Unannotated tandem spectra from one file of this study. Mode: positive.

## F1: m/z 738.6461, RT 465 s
productMz = [184.0736];
height = [100.0];

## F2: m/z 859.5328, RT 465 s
productMz = [731.2741,644.3478,307.0916,283.0190,184.0733,147.1277,95.0240,77.9804];
height = [15.6,15.6,14.5,100.0,67.9,11.6,12.1,12.8];

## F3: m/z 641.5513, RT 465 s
productMz = [133.2259,126.2026,121.6263,100.0365,94.4965,91.3752,79.5082,67.8398,60.3280,59.8376];
height = [30.8,33.4,33.7,29.1,33.5,100.0,30.0,30.2,29.7,30.2];

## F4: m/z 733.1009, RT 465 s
productMz = [185.0770,184.0735];
height = [5.2,100.0];

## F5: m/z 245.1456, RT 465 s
productMz = [199.9412,190.0021,166.8633,159.8080,131.8766,81.8702,63.9187];
height = [94.0,95.0,88.9,96.7,100.0,80.9,74.9];

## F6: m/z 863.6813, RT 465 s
productMz = [732.5518,672.0334,616.2420,604.5385,603.5355,184.0734,109.1012,95.0857,81.0700];
height = [15.2,3.3,3.4,9.4,100.0,85.1,4.0,4.1,5.8];

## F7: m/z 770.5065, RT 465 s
productMz = [711.4304,184.0735,162.9556,86.0966];
height = [3.4,100.0,5.8,4.5];

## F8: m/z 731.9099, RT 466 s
productMz = [184.0735];
height = [100.0];

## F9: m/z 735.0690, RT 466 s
productMz = [186.0779,185.0770,184.0735];
height = [14.0,29.0,100.0];

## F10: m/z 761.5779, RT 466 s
productMz = [577.5197,237.2212,186.0782,185.0770,184.0735,109.1013,95.0855,83.0857,81.0699,71.0857];
height = [100.0,3.7,10.8,14.7,43.9,3.8,4.5,3.4,3.6,4.4];

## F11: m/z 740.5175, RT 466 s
productMz = [657.6895,599.5040,584.3130,540.8950,539.0172,339.2880,199.9649,184.0737,121.1014,83.0989];
height = [5.5,92.4,6.1,5.5,5.3,21.6,4.7,100.0,7.0,4.9];

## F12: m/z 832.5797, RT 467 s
productMz = [745.4702,184.0735];
height = [5.5,100.0];

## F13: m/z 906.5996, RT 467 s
productMz = [629.5496,455.6971,210.8162,180.2081,108.0930];
height = [100.0,5.8,5.7,6.2,5.6];

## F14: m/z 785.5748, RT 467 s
productMz = [207.9985,186.0777,185.0770,184.0735,120.9660];
height = [33.8,15.5,25.1,100.0,5.6];

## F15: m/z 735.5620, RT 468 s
productMz = [735.5620,187.0808,186.0777,185.0768,184.0733];
height = [3.9,3.5,27.1,36.4,100.0];

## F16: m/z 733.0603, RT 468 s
productMz = [185.0768,184.0734];
height = [5.2,100.0];

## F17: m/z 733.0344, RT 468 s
productMz = [185.0770,184.0734];
height = [3.6,100.0];

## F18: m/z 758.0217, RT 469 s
productMz = [184.0734];
height = [100.0];

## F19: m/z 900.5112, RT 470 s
productMz = [780.5522,721.4745,597.4825,561.1619,295.2912,271.2607,146.9821,125.0199,102.9472,86.0962];
height = [100.0,50.2,40.4,11.4,9.2,9.2,37.2,9.8,8.7,12.5];

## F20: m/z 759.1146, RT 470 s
productMz = [185.0770,184.0735];
height = [4.6,100.0];

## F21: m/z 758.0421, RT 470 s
productMz = [184.0734];
height = [100.0];

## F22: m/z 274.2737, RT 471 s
productMz = [274.2741,232.4433,139.3520,133.9290,118.1847,89.1649,80.2603,71.2850];
height = [100.0,1.0,1.1,1.1,1.1,1.1,1.2,1.2];

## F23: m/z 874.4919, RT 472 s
productMz = [754.5332,695.4582,586.2609,571.4698,505.1660,147.1936,146.9816,128.9220,86.0967];
height = [100.0,53.2,10.1,52.6,10.6,8.6,43.1,8.6,13.6];

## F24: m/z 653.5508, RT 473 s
productMz = [653.5474,445.4393,243.8750,81.0700,56.0407];
height = [100.0,18.2,18.1,17.2,13.1];

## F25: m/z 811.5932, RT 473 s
productMz = [207.9980,186.0781,185.0769,184.0734];
height = [12.1,23.9,35.4,100.0];

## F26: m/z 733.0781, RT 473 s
productMz = [185.0769,184.0734];
height = [4.7,100.0];

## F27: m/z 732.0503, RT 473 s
productMz = [184.0735];
height = [100.0];

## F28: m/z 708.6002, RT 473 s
productMz = [186.0780,185.0770,184.0735];
height = [29.0,38.7,100.0];

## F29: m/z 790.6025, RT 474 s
productMz = [732.5554,650.5256,649.5200,605.5417,339.2894,184.0735,97.1013,95.0856,91.0546,81.0701];
height = [10.3,5.6,61.5,20.4,3.8,100.0,3.6,5.7,3.4,4.0];

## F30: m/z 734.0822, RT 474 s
productMz = [185.0769,184.0734];
height = [16.4,100.0];

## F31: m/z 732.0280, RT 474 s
productMz = [184.0735];
height = [100.0];

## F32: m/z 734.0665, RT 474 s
productMz = [185.0768,184.0733];
height = [16.6,100.0];

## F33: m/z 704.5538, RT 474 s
productMz = [184.0736];
height = [100.0];

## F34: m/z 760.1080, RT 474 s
productMz = [185.0770,184.0735];
height = [15.9,100.0];

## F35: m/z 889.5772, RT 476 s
productMz = [629.5514,289.9175,209.4864,184.0738,160.6209,104.8132,99.3006];
height = [100.0,7.8,7.4,53.8,6.3,8.2,8.7];

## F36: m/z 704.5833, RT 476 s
productMz = [184.0736];
height = [100.0];

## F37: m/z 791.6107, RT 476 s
productMz = [733.5489,650.5256,185.0770,184.0735];
height = [4.8,7.5,11.8,100.0];

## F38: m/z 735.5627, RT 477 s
productMz = [735.5684,187.0811,186.0780,185.0771,184.0735];
height = [4.2,3.9,27.5,36.7,100.0];

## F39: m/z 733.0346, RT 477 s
productMz = [185.0771,184.0735];
height = [4.5,100.0];

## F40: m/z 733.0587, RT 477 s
productMz = [185.0771,184.0736];
height = [3.1,100.0];

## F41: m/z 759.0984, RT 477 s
productMz = [185.0769,184.0734];
height = [4.5,100.0];

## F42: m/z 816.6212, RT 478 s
productMz = [758.5633,184.0735];
height = [8.4,100.0];

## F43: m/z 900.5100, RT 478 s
productMz = [888.3366,780.5521,721.4774,661.8215,597.4857,575.5059,363.7921,146.9824,86.0965,71.0482];
height = [10.8,100.0,63.5,11.8,86.7,12.5,10.0,14.6,15.2,10.2];

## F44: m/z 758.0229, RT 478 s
productMz = [184.0734];
height = [100.0];

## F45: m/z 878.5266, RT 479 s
productMz = [780.5524,721.4747,597.4828,575.5021,559.5210,324.2106,216.7785,146.9821];
height = [100.0,65.7,83.8,14.1,12.0,11.2,10.7,49.7];

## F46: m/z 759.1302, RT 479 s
productMz = [185.0770,184.0735];
height = [5.4,100.0];

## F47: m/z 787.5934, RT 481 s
productMz = [787.5903,603.5351,186.0781,185.0770,184.0735];
height = [6.1,69.4,22.2,36.5,100.0];

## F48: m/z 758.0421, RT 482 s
productMz = [184.0736];
height = [100.0];

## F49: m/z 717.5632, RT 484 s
productMz = [576.5074,575.5042,184.0735];
height = [61.6,5.9,100.0];

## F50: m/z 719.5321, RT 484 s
productMz = [578.5132,577.5099,576.5089,186.0778,185.0771,184.0735];
height = [17.0,3.7,4.6,5.7,17.2,100.0];

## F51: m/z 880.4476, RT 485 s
productMz = [760.4877,603.5325,575.5730,418.0171,361.4030,89.9246,79.9650];
height = [100.0,24.0,6.3,6.0,6.5,5.6,4.8];

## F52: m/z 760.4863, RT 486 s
productMz = [186.0780,185.0771,184.0736];
height = [7.8,22.3,100.0];

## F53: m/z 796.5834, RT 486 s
productMz = [184.0735];
height = [100.0];

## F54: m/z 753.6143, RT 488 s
productMz = [753.6049,184.0735];
height = [6.5,100.0];

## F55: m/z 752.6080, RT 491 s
productMz = [184.0735];
height = [100.0];

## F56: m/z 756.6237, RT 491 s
productMz = [186.0775,185.0770,184.0735];
height = [24.6,35.2,100.0];

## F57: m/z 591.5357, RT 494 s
productMz = [591.5306,540.4810,358.2823,97.1012,95.0856,81.0695,71.0857,57.0702];
height = [100.0,16.4,12.6,15.8,20.9,13.9,10.6,13.1];

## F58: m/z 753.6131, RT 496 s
productMz = [753.6142,184.0735];
height = [3.4,100.0];

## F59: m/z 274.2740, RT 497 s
productMz = [274.2742,155.1217];
height = [100.0,0.8];

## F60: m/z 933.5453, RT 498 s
productMz = [933.5455,841.6395,666.1525,656.5773,655.5709,299.7256,288.2034,286.9904];
height = [78.6,4.6,4.0,24.6,5.4,3.7,4.4,100.0];

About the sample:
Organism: Homo sapiens
Mass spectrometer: Thermo Q Exactive Orbitrap
Study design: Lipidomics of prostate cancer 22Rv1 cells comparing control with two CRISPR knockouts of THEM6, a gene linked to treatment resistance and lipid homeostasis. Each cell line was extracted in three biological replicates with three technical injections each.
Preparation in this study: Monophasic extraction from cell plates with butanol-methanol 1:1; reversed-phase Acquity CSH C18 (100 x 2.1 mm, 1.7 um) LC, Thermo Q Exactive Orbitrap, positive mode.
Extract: butanol-methanol 1:1
Strain: 22Rv1
Genotype: wild type control
Material: prostate cancer cells
Data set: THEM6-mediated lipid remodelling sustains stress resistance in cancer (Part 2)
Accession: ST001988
